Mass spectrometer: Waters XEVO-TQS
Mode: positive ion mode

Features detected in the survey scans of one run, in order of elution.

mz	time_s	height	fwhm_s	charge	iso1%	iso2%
118.998	25	3.5e6	23	-	-	-
103.892	25	3.0e6	11	-	-	-
148.376	26	3.1e6	17	-	-	-
87.955	26	2.8e6	10	-	-	-
132.887	27	3.2e6	8	-	-	-
115.605	28	3.2e6	11	-	-	-
149.272	28	3.1e6	10	-	-	-
283.107	29	3.3e6	4	-	-	-
116.053	29	3.1e6	8	-	-	-
200.220	30	3.7e6	14	-	-	-
118.678	30	3.5e6	11	-	-	-
182.235	30	3.3e6	22	-	-	-
227.166	31	3.2e6	11	-	-	-
100.116	32	3.9e6	13	-	-	-
124.054	32	3.8e6	35	-	-	-
59.345	32	3.2e6	13	-	-	-
118.229	33	3.8e6	17	-	-	-
115.669	33	3.6e6	13	-	-	-
132.823	33	3.5e6	20	-	-	-
129.942	33	3.4e6	9	-	-	-
170.778	33	3.3e6	4	-	-	-
88.019	33	3.2e6	13	-	-	-
87.827	33	3.1e6	9	-	-	-
133.143	33	3.0e6	8	-	-	-
177.434	33	2.7e6	8	-	-	-
199.132	34	3.9e6	11	-	-	-
141.399	34	3.7e6	20	-	-	-
164.249	34	3.4e6	8	-	-	-
564.409	35	3.9e6	8	-	-	-
118.165	35	3.4e6	7	-	-	-
181.787	35	3.0e6	5	-	-	-
102.164	36	3.6e6	8	-	-	-
156.825	36	3.4e6	18	-	-	-
183.451	36	3.4e6	13	-	-	-
143.960	36	3.2e6	9	-	-	-
56.080	36	3.2e6	22	-	-	-
282.723	37	3.7e6	9	-	-	-
198.620	37	3.7e6	12	-	-	-
226.974	37	3.0e6	10	-	-	-
171.162	38	3.6e6	16	-	-	-
103.828	38	3.4e6	12	-	-	-
60.561	39	3.1e6	7	-	-	-
118.934	39	2.9e6	6	-	-	-
563.577	40	2.6e6	10	-	-	-
170.970	41	3.6e6	16	-	-	-
98.260	41	3.3e6	16	-	-	-
145.176	42	3.9e6	11	-	-	-
142.487	42	3.3e6	7	-	-	-
87.955	43	3.7e6	13	-	-	-
140.759	43	3.6e6	30	-	-	-
118.870	43	3.4e6	13	-	-	-
134.039	43	3.4e6	13	-	-	-
141.015	43	3.1e6	21	-	-	-
142.615	44	3.7e6	26	-	-	-
88.147	44	3.6e6	17	-	-	-
98.324	44	3.5e6	9	-	-	-
218.910	44	3.3e6	7	-	-	-
115.861	45	3.8e6	19	-	-	-
144.088	45	3.4e6	9	-	-	-
100.180	45	3.1e6	12	-	-	-
178.010	45	3.0e6	13	-	-	-
74.834	45	2.8e6	9	-	-	-
129.750	46	3.3e6	12	-	-	-
102.036	46	3.2e6	8	-	-	-
149.912	46	3.0e6	10	-	-	-
300.708	47	3.8e6	6	-	-	-
140.887	47	3.3e6	27	-	-	-
96.276	47	3.2e6	12	-	-	-
123.862	48	3.8e6	44	-	-	-
88.019	48	3.7e6	10	-	-	-
143.768	48	3.6e6	7	-	-	-
61.201	48	3.6e6	4	-	-	-
144.600	48	3.1e6	6	-	-	-
182.299	48	2.9e6	9	-	-	-
123.734	49	3.5e6	16	-	-	-
97.620	49	3.5e6	9	-	-	-
99.924	49	3.3e6	7	-	-	-
97.556	50	3.2e6	20	-	-	-
182.107	50	3.1e6	9	-	-	-
182.171	50	2.8e6	10	-	-	-
84.755	51	3.4e6	15	-	-	-
87.699	51	3.2e6	6	-	-	-
103.956	51	3.2e6	14	-	-	-
133.143	51	2.8e6	10	-	-	-
178.586	52	3.4e6	11	-	-	-
84.947	52	3.4e6	7	-	-	-
88.147	52	3.4e6	9	-	-	-
128.214	52	3.0e6	8	-	-	-
87.891	53	3.7e6	15	-	-	-
116.117	53	3.1e6	9	-	-	-
112.981	53	3.0e6	8	-	-	-
99.988	54	3.0e6	7	-	-	-
127.638	54	2.9e6	4	-	-	-
85.203	54	2.9e6	4	-	-	-
117.653	55	3.4e6	23	-	-	-
116.053	55	3.3e6	11	-	-	-
198.684	55	3.2e6	11	-	-	-
118.678	55	3.1e6	11	-	-	-
133.079	55	2.9e6	9	-	-	-
127.702	56	3.7e6	8	-	-	-
